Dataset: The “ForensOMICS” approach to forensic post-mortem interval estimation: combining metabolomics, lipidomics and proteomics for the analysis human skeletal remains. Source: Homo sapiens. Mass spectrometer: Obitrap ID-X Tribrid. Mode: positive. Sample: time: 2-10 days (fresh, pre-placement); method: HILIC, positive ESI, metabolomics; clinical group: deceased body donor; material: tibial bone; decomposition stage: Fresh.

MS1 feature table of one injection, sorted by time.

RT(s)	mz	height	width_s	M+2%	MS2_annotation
140	228.2676	3.6e5	4	-
141	656.4503	1.7e6	5	-
141	290.2467	1.2e6	3	-	C19H32NO+
141	975.6586	9.8e5	2	-
143	710.1544	1.0e6	7	-
143	671.1258	1.0e6	6	-
143	997.6714	3.8e5	6	-
144	200.2365	7.0e6	4	1	C13H30N+
144	230.2469	7.5e5	4	-
144	126.0544	5.5e5	14	-	C6H8NO2+
145	709.8201	9.8e5	7	-
145	685.8011	8.2e5	7	-
145	700.4766	6.2e5	5	-
146	724.4956	6.9e5	6	-
146	739.1709	4.2e5	5	-
147	130.1584	9.6e5	8	-
147	715.1523	4.3e5	4	-
150	296.1692	5.3e5	3	-
156	271.1643	5.0e5	3	-
156	231.0967	4.5e5	3	-	C9H15N2O5+
157	334.2366	2.0e6	3	-	C20H32NO3+
157	219.1735	1.0e6	3	-	C15H23O+
157	385.3784	6.7e5	3	-
157	186.1118	5.5e5	3	-	C9H16NO3+
157	325.2264	5.3e5	3	-
157	227.1382	5.3e5	3	-	C11H19N2O3+
157	284.1594	5.0e5	5	-	C13H22N3O4+
157	426.3569	4.4e5	3	-	CAR 18:1, C25H47NO4 [M+H]+
157	211.1434	4.3e5	3	-	C11H19N2O2+
157	256.1647	4.0e5	3	-	C12H22N3O3+
157	330.2012	3.9e5	3	-
157	239.1379	3.7e5	3	-
157	286.1387	7.7e5	3	-	C12H20N3O5+
157	144.9816	5.4e5	3	-
157	335.1702	4.4e5	3	-
158	388.2535	1.1e7	3	3	C16H38NO9+
158	432.2792	9.8e6	3	4	C18H42NO10+
158	344.2270	9.7e6	3	2
158	283.1741	6.9e6	3	2
158	327.2003	4.3e6	3	-
158	300.2006	3.9e6	3	2	C12H26O7 [M+NH4]+
158	371.2270	1.6e6	3	-
158	305.1561	1.2e6	2	-
158	261.1299	9.1e5	2	-
158	415.2534	6.5e5	4	-
158	272.2574	4.3e5	3	-
158	284.2057	3.9e5	4	-
158	195.1220	1.4e7	3	-
158	239.1480	9.0e6	3	-
158	476.3051	7.8e6	3	4
158	520.3309	5.6e6	3	5
158	564.3568	3.5e6	3	7
158	608.3830	2.6e6	3	8
158	652.4090	1.6e6	4	9
158	217.1038	1.6e6	3	-
158	133.0854	1.4e6	3	-
158	393.2092	1.1e6	3	-
158	349.1826	1.1e6	3	-
158	437.2347	8.1e5	3	-
158	177.1114	7.7e5	3	-
158	306.2416	7.5e5	3	-	C19H32NO2+
158	530.1820	5.7e5	4	-
158	481.2604	5.4e5	2	-
158	240.1796	5.1e5	3	-
158	594.1437	4.5e5	4	-
158	256.1744	4.4e5	3	-
158	139.1350	3.7e5	3	-
158	532.1797	3.6e5	3	-
159	240.1489	3.4e6	4	-
159	696.4350	1.3e6	4	-
159	160.1690	5.7e5	3	-	C9H22NO+
159	213.1226	4.7e5	5	-
160	740.4611	8.0e5	5	-
160	401.2609	6.6e5	5	-
161	784.4866	5.2e5	5	-
161	130.1585	5.3e6	3	-
161	445.2869	9.8e5	4	-
161	423.2740	8.7e5	4	-
162	648.3776	1.5e6	4	8	C28H58NO15+
162	604.3517	1.4e6	3	-	C26H54NO14+
162	560.3255	1.2e6	4	-	C24H50NO13+
162	467.2997	1.1e6	4	-
162	115.0497	9.6e5	3	-
162	264.1309	8.6e5	3	-
162	516.2996	7.9e5	4	-	C22H46NO12+
162	225.1225	5.8e5	4	-
162	197.1277	5.7e5	4	-
162	472.2737	4.6e5	4	-
162	173.0778	1.8e6	4	-
162	151.0959	1.7e6	4	4
162	188.2002	1.6e6	3	-	C11H26NO+
162	692.4036	1.4e6	4	8	C30H62NO16+
162	489.3128	1.0e6	4	-
162	736.4298	9.8e5	3	11
162	780.4557	5.3e5	4	-
163	511.3256	1.0e6	4	-
163	399.2453	4.0e5	4	-
163	421.2584	3.9e5	4	-
164	533.3386	1.1e6	5	-
165	123.0547	2.7e6	3	-	Nicotinamide, C6H6N2O [M+H]+
